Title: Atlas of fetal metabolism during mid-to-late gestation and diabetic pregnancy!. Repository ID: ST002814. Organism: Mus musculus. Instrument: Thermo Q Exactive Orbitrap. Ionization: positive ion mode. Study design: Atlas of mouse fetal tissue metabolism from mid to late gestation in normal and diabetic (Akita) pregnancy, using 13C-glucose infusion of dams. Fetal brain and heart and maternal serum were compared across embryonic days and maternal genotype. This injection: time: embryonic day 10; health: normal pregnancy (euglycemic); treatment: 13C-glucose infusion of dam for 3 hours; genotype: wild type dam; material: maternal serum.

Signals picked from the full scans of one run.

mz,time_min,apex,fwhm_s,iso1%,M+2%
128.948,16.54,2.8e5,29,-,-
862.811,16.54,2.8e5,19,-,-
663.846,16.54,2.8e5,16,-,-
674.837,16.54,2.8e5,16,-,-
105.042,16.54,2.7e5,29,-,-
968.774,16.54,2.7e5,19,15,-
822.792,16.54,2.5e5,19,-,-
579.864,16.54,2.4e5,19,-,-
705.837,16.54,2.3e5,19,-,-
601.846,16.54,2.1e5,16,-,-
78.956,16.54,2.0e5,16,-,-
168.889,16.54,1.7e5,23,-,-
168.952,16.54,1.7e5,19,-,-
758.819,16.54,1.6e5,20,-,-
685.828,16.54,1.5e5,16,-,-
747.828,16.54,1.5e5,16,-,-
128.947,16.54,1.5e5,29,-,-
842.801,16.54,1.5e5,20,-,-
636.792,16.54,1.4e5,19,-,-
760.792,16.54,1.4e5,19,-,-
643.837,16.54,1.4e5,16,-,-
727.819,16.54,1.3e5,16,-,-
537.873,16.54,1.3e5,19,-,-
769.810,16.54,1.3e5,20,-,-
235.012,16.54,1.3e5,16,-,-
517.863,16.54,1.3e5,13,-,-
789.819,16.54,1.1e5,20,-,-
853.792,16.54,1.0e5,20,-,-
811.801,16.54,9.5e4,20,-,-
506.873,16.54,9.1e4,16,-,-
70.316,16.54,8.7e4,13,-,-
128.964,16.54,8.5e4,19,-,-
612.836,16.54,8.4e4,13,-,-
622.356,16.54,8.1e4,13,-,-
168.936,16.54,8.0e4,19,-,-
484.894,16.54,8.0e4,26,-,-
297.052,16.54,7.3e4,19,-,-
720.773,16.54,7.1e4,19,-,-
831.810,16.54,6.9e4,20,-,-
780.800,16.54,6.7e4,16,-,-
475.873,16.54,6.6e4,13,-,-
528.855,16.54,6.6e4,13,-,-
844.773,16.54,6.6e4,13,-,-
296.863,16.54,6.5e4,19,-,-
873.800,16.54,6.5e4,13,-,-
398.884,16.54,6.2e4,16,-,-
696.818,16.54,5.9e4,16,-,-
79.647,16.54,5.8e4,16,-,-
212.032,16.54,5.6e4,26,-,-
319.049,16.54,5.3e4,16,-,-
864.782,16.54,5.2e4,16,-,-
664.347,16.54,5.1e4,20,-,-
658.772,16.54,5.1e4,16,-,-
717.329,16.54,5.0e4,16,-,-
915.792,16.54,4.6e4,20,-,-
539.845,16.54,4.5e4,10,-,-
234.901,16.54,4.4e4,16,-,-
127.969,16.54,4.3e4,19,-,-
88.978,16.54,4.2e4,13,-,-
72.758,16.54,3.9e4,13,-,-
706.339,16.54,3.7e4,20,-,-
145.980,16.54,3.7e4,16,-,-
927.284,16.54,3.6e4,16,-,-
354.894,16.54,3.4e4,16,-,-
749.802,16.54,2.9e4,20,-,-
530.828,16.59,2.9e5,16,-,-
552.809,16.59,2.9e5,19,-,-
147.998,16.59,2.5e5,26,-,-
614.810,16.59,2.4e5,23,-,-
698.792,16.59,2.3e5,23,-,-
906.774,16.59,1.9e5,19,-,-
946.792,16.59,1.9e5,16,-,-
640.833,16.59,1.6e5,13,-,-
211.951,16.59,1.6e5,23,-,-
559.855,16.59,1.3e5,16,-,-
724.815,16.59,1.3e5,13,-,-
671.832,16.59,1.2e5,13,-,-
314.902,16.59,1.1e5,16,-,-
190.953,16.59,9.8e4,23,-,-
104.008,16.59,9.5e4,29,-,-
782.774,16.59,9.5e4,23,-,-
186.956,16.59,9.2e4,19,-,-
209.972,16.59,7.0e4,19,-,-
317.915,16.59,6.6e4,16,-,-
850.789,16.59,6.6e4,13,-,-
990.755,16.59,6.2e4,16,-,-
77.205,16.59,5.9e4,19,-,-
928.755,16.59,5.6e4,16,-,-
804.755,16.59,5.4e4,13,-,-
592.801,16.59,5.1e4,19,-,-
254.932,16.59,4.4e4,19,-,-
124.097,16.59,4.3e4,115,-,-
892.781,16.59,4.2e4,16,-,-
251.944,16.59,3.6e4,13,-,-
143.106,16.59,3.1e4,305,-,-
976.759,16.59,3.0e4,23,-,-
86.536,16.59,2.7e4,13,-,-
106.984,16.59,2.6e4,16,-,-
816.784,16.64,2.6e5,16,-,-
682.824,16.64,1.8e5,13,-,-
900.765,16.64,1.5e5,13,-,-
598.842,16.64,1.3e5,13,-,-
587.850,16.64,1.3e5,9,-,-
144.880,16.64,1.2e5,46,-,-
754.784,16.64,1.2e5,13,-,-
766.806,16.64,1.0e5,13,-,-
984.747,16.64,9.7e4,13,-,-
502.811,16.64,8.6e4,13,-,-
693.815,16.64,7.9e4,13,-,-
556.850,16.64,7.8e4,9,-,-
808.797,16.64,7.6e4,13,-,-
651.823,16.64,7.3e4,13,-,-
878.785,16.64,6.9e4,13,-,-
922.748,16.64,6.6e4,13,-,-
250.932,16.64,5.7e4,23,-,-
119.090,16.64,3.9e4,633,-,-
670.801,16.70,3.0e5,16,-,-
128.971,16.70,2.5e5,19,-,-
524.819,16.70,2.4e5,16,-,-
128.916,16.70,2.4e5,29,-,-
794.802,16.70,2.1e5,16,-,-
692.784,16.70,1.6e5,16,-,-
608.801,16.70,1.6e5,16,-,-
546.802,16.70,1.1e5,16,-,-
630.784,16.70,1.1e5,13,-,-
714.766,16.70,1.1e5,13,-,-
128.974,16.70,1.1e5,19,-,-
568.783,16.70,8.5e4,13,-,-
358.852,16.70,6.8e4,13,-,-
962.766,16.70,5.7e4,13,-,-
642.812,16.75,3.5e5,16,-,-
518.811,16.75,3.4e5,16,-,-
412.821,16.75,3.0e5,16,-,-
726.794,16.75,2.7e5,13,-,-
748.775,16.75,2.7e5,13,-,-
456.811,16.75,2.4e5,16,-,-
144.947,16.75,2.4e5,29,-,-
144.973,16.75,2.3e5,26,-,-
224.912,16.75,2.2e5,23,-,-
602.793,16.75,2.1e5,13,-,-
478.793,16.75,2.0e5,13,-,-
144.933,16.75,1.7e5,19,-,-
230.907,16.75,1.4e5,23,-,-
144.920,16.75,1.2e5,13,-,-
144.932,16.75,1.1e5,23,-,-
292.907,16.75,1.1e5,26,-,-
624.775,16.75,8.7e4,13,-,-
646.760,16.75,7.7e4,13,-,-
270.899,16.75,6.3e4,13,-,-
730.740,16.75,6.1e4,13,-,-
376.889,16.75,5.4e4,13,-,-
146.165,16.75,5.4e4,332,-,-
144.914,16.75,5.2e4,23,-,-
144.937,16.75,3.7e4,19,-,-
151.096,16.75,2.7e4,474,-,-
680.768,16.81,3.0e5,13,-,-
144.908,16.81,2.9e5,16,-,-
658.785,16.81,2.6e5,16,-,-
352.845,16.81,2.2e5,13,-,-
144.921,16.81,2.2e5,19,-,-
308.855,16.81,2.1e5,16,-,-
764.750,16.81,2.0e5,13,-,-
428.795,16.81,2.0e5,13,-,-
742.767,16.81,2.0e5,13,-,-
534.785,16.81,1.7e5,16,-,-
494.767,16.81,1.6e5,13,-,-
618.767,16.81,1.5e5,10,-,-
702.749,16.81,1.5e5,13,-,-
472.785,16.81,1.5e5,16,-,-
718.723,16.81,1.2e5,13,-,-
514.801,16.81,1.0e5,16,-,-
598.784,16.81,9.5e4,16,-,-
374.827,16.81,9.1e4,13,-,-
392.863,16.81,8.6e4,16,-,-
660.784,16.81,7.4e4,13,-,-
476.846,16.81,7.3e4,16,-,-
286.873,16.81,5.6e4,20,-,-
272.032,16.81,3.2e4,33,-,-
80.954,16.86,3.2e5,33,-,-
450.803,16.86,3.0e5,19,-,-
696.741,16.86,2.6e5,16,-,-
674.760,16.86,2.4e5,20,-,-
144.945,16.86,2.2e5,16,-,-
144.882,16.86,2.2e5,16,-,-
368.819,16.86,2.2e5,20,-,-
324.829,16.86,2.1e5,23,-,-
780.723,16.86,1.8e5,13,-,-
758.741,16.86,1.4e5,16,-,-
796.697,16.86,1.4e5,20,-,-
614.758,16.86,1.3e5,20,-,-
488.759,16.86,1.2e5,16,-,-
734.697,16.86,1.1e5,13,-,-
444.770,16.86,1.1e5,16,-,-
880.680,16.86,1.1e5,10,-,-
492.819,16.86,1.1e5,20,-,-
634.741,16.86,1.0e5,16,-,-
510.741,16.86,9.9e4,16,-,-
390.800,16.86,8.0e4,16,-,-
144.939,16.86,7.2e4,13,-,-
798.696,16.86,6.7e4,20,-,-
160.913,16.86,6.3e4,20,-,-
184.946,16.86,5.5e4,32,-,-
144.917,16.86,4.9e4,20,-,-
452.801,16.86,4.8e4,20,-,-
204.890,16.86,4.4e4,26,-,-
678.707,16.86,3.0e4,23,-,-
466.777,16.91,2.6e5,20,-,-
404.777,16.91,2.6e5,20,-,-
712.715,16.91,2.4e5,23,16,41
222.901,16.91,1.8e5,29,-,-
144.910,16.91,1.8e5,13,-,-
550.759,16.91,1.7e5,20,-,-
164.897,16.91,1.5e5,29,-,-
408.837,16.91,1.4e5,26,-,-
774.715,16.91,1.3e5,20,-,-
566.733,16.91,1.2e5,23,-,-
650.715,16.91,1.1e5,16,-,-
504.733,16.91,9.0e4,16,-,-
124.944,16.91,8.8e4,33,-,-
896.653,16.91,8.7e4,16,-,-
94.905,16.91,7.5e4,30,-,-
286.835,16.91,6.3e4,23,-,-
78.938,16.91,6.2e4,33,-,-
200.925,16.91,6.0e4,33,-,-
526.714,16.91,6.0e4,20,-,-
94.919,16.91,5.8e4,13,-,-
858.697,16.91,5.1e4,13,-,-
578.752,16.91,4.9e4,23,-,-
81.988,16.91,4.9e4,20,-,-
78.964,16.91,4.8e4,29,-,-
874.671,16.91,4.7e4,16,-,-
652.714,16.91,4.5e4,20,-,-
668.686,16.91,4.4e4,16,-,-
776.713,16.91,4.1e4,20,-,-
594.776,16.91,3.9e4,20,-,-
588.714,16.91,3.8e4,20,-,-
898.652,16.91,3.8e4,13,-,-
164.903,16.91,3.3e4,23,-,-
79.990,16.97,3.3e5,33,-,-
544.751,16.97,3.1e5,23,-,-
160.924,16.97,2.6e5,13,-,-
384.793,16.97,2.3e5,23,-,-
690.733,16.97,2.3e5,23,-,-
728.689,16.97,2.1e5,20,17,54
706.707,16.97,1.8e5,20,-,-
160.908,16.97,1.6e5,26,-,-
812.671,16.97,1.3e5,20,-,-
420.751,16.97,1.3e5,23,-,-
546.749,16.97,1.2e5,20,-,-
790.689,16.97,1.2e5,20,-,-
176.812,16.97,1.1e5,26,-,-
300.849,16.97,1.1e5,23,-,-
828.646,16.97,1.1e5,20,-,-
708.705,16.97,1.0e5,20,-,-
160.907,16.97,9.6e4,33,-,-
176.936,16.97,9.6e4,17,-,-
666.689,16.97,8.9e4,16,-,-
750.671,16.97,8.9e4,20,-,-
746.662,16.97,8.5e4,17,-,-
692.732,16.97,8.5e4,20,-,-
582.707,16.97,8.3e4,20,-,-
912.628,16.97,7.9e4,20,-,-
460.743,16.97,6.7e4,23,-,-
220.864,16.97,6.3e4,23,-,-
682.663,16.97,6.1e4,17,-,-
484.749,16.97,5.7e4,17,-,-
830.643,16.97,5.6e4,20,-,-
850.627,16.97,5.6e4,16,-,-
610.751,16.97,5.4e4,20,-,-
280.827,16.97,5.0e4,20,-,-
710.708,16.97,4.9e4,13,-,-
782.618,16.97,4.7e4,23,-,-
94.933,16.97,4.7e4,27,-,-
587.741,16.97,4.4e4,13,-,-
594.726,16.97,4.4e4,23,-,-
575.751,16.97,4.4e4,17,-,-
264.853,16.97,4.4e4,23,-,-
914.625,16.97,4.0e4,13,-,-
890.645,16.97,4.0e4,13,-,-
162.922,16.97,3.9e4,23,-,-
866.600,16.97,3.8e4,17,-,-
584.705,16.97,3.7e4,13,-,-
694.682,16.97,3.6e4,16,-,-
124.097,16.97,3.5e4,390,-,-
675.706,16.97,3.5e4,17,-,-
768.642,16.97,3.4e4,17,-,-
144.982,16.97,3.1e4,191,-,-
644.707,17.02,2.9e5,20,17,49
354.779,17.02,2.7e5,20,-,-
140.917,17.02,2.6e5,30,-,-
160.878,17.02,2.5e5,26,-,-
180.871,17.02,2.5e5,23,-,-
462.767,17.02,2.4e5,20,-,-
378.785,17.02,2.2e5,20,-,-
476.743,17.02,2.2e5,17,-,-
234.839,17.02,2.1e5,23,-,-
316.784,17.02,1.9e5,23,-,-
160.955,17.02,1.8e5,23,-,-
560.725,17.02,1.8e5,20,-,-
340.803,17.02,1.7e5,23,-,-
660.681,17.02,1.5e5,20,-,-
538.743,17.02,1.5e5,20,-,-
744.663,17.02,1.5e5,20,-,-
160.846,17.02,1.5e5,30,-,-
482.751,17.02,1.4e5,20,-,-
400.767,17.02,1.3e5,20,-,-
440.785,17.02,1.3e5,20,-,-
638.699,17.02,1.2e5,17,-,-
240.873,17.02,1.1e5,23,-,-
414.743,17.02,1.1e5,17,-,-
806.663,17.02,9.8e4,20,-,-
356.777,17.02,9.0e4,23,-,-
722.680,17.02,8.5e4,17,-,-
562.723,17.02,8.0e4,17,-,-
640.697,17.02,7.9e4,17,-,-
662.679,17.02,7.7e4,17,-,-
302.809,17.02,7.7e4,20,-,-
478.741,17.02,7.6e4,20,-,-
766.645,17.02,7.4e4,20,-,-
626.725,17.02,7.3e4,17,-,-
160.873,17.02,7.1e4,17,-,-
498.725,17.02,6.8e4,17,-,-
808.662,17.02,6.7e4,17,-,-
540.741,17.02,6.2e4,20,-,-
844.619,17.02,6.2e4,17,-,-
928.601,17.02,6.0e4,17,-,-
822.637,17.02,5.7e4,17,-,-
724.679,17.02,5.7e4,17,-,-
760.637,17.02,5.7e4,17,-,-
277.094,17.02,5.5e4,72,-,-
576.698,17.02,5.0e4,16,-,-
436.724,17.02,4.9e4,17,-,-
416.741,17.02,4.8e4,13,-,-
98.926,17.02,4.8e4,20,-,-
792.688,17.02,4.8e4,20,-,-
944.573,17.02,4.7e4,13,-,-
930.598,17.02,4.7e4,16,-,-
667.719,17.02,4.0e4,17,-,-
78.975,17.02,3.9e4,30,-,-
162.876,17.02,3.8e4,26,-,-
216.832,17.02,3.8e4,23,-,-
762.634,17.02,3.6e4,13,-,-
232.040,17.02,3.6e4,65,-,-
364.809,17.02,3.6e4,20,-,-
464.765,17.02,3.6e4,17,-,-
598.680,17.02,3.5e4,13,-,-
178.847,17.02,3.5e4,17,-,-
618.741,17.02,3.3e4,17,-,-
178.865,17.02,2.8e4,23,-,-
216.952,17.02,2.8e4,23,-,-
218.891,17.02,2.7e4,20,-,-
178.903,17.02,2.7e4,30,-,-
162.954,17.02,2.6e4,16,-,-
160.922,17.08,2.3e5,30,-,-
176.848,17.08,1.3e5,20,-,-
176.883,17.08,1.0e5,16,-,-
243.980,17.08,9.1e4,61,-,-
94.920,17.08,8.1e4,23,-,-
160.928,17.08,7.2e4,26,-,-
112.980,17.08,6.4e4,40,-,-
240.886,17.08,6.0e4,33,-,-
176.906,17.08,4.5e4,16,-,-
176.886,17.08,4.0e4,20,-,-
89.069,17.08,2.9e4,30,-,-
738.653,17.08,2.8e4,13,-,-
74.097,17.08,2.7e4,403,-,-
198.898,17.08,2.7e4,20,-,-
176.900,17.13,1.4e5,23,-,-
94.940,17.13,8.1e4,23,-,-
160.875,17.13,3.8e4,20,-,-
238.891,17.13,2.9e4,23,-,-
143.927,17.13,2.3e4,20,-,-
144.975,17.19,4.1e4,14,-,-
254.864,17.19,2.4e4,52,-,-
166.107,17.19,1.4e4,359,-,-
160.956,17.24,8.0e4,17,-,-
251.054,17.30,7.8e4,71,-,-
421.172,17.30,2.0e4,35,-,-
147.113,17.30,1.9e4,182,-,-
200.935,17.30,1.1e4,14,-,-
288.006,17.36,7.7e4,68,-,-
252.048,17.36,7.4e4,71,-,-
157.979,17.42,1.2e4,42,-,-
250.155,17.42,6.7e3,35,-,-
724.680,17.48,1.1e4,24,-,-
250.064,17.48,7.0e3,28,-,-
137.980,17.53,2.5e4,84,-,-
824.636,17.53,6.9e3,24,-,-
691.680,17.53,6.6e3,24,-,-
278.098,17.53,6.2e3,38,-,-
250.061,17.53,5.4e3,21,-,-
172.919,17.59,2.5e4,62,-,-
153.957,17.59,1.7e4,81,-,-
860.593,17.59,1.1e4,24,-,-
578.697,17.59,9.6e3,17,-,-
798.592,17.59,8.9e3,24,-,-
862.592,17.59,8.0e3,24,-,-
960.551,17.59,6.5e3,17,-,-
611.702,17.59,6.1e3,21,-,-
692.680,17.59,5.8e3,21,-,-
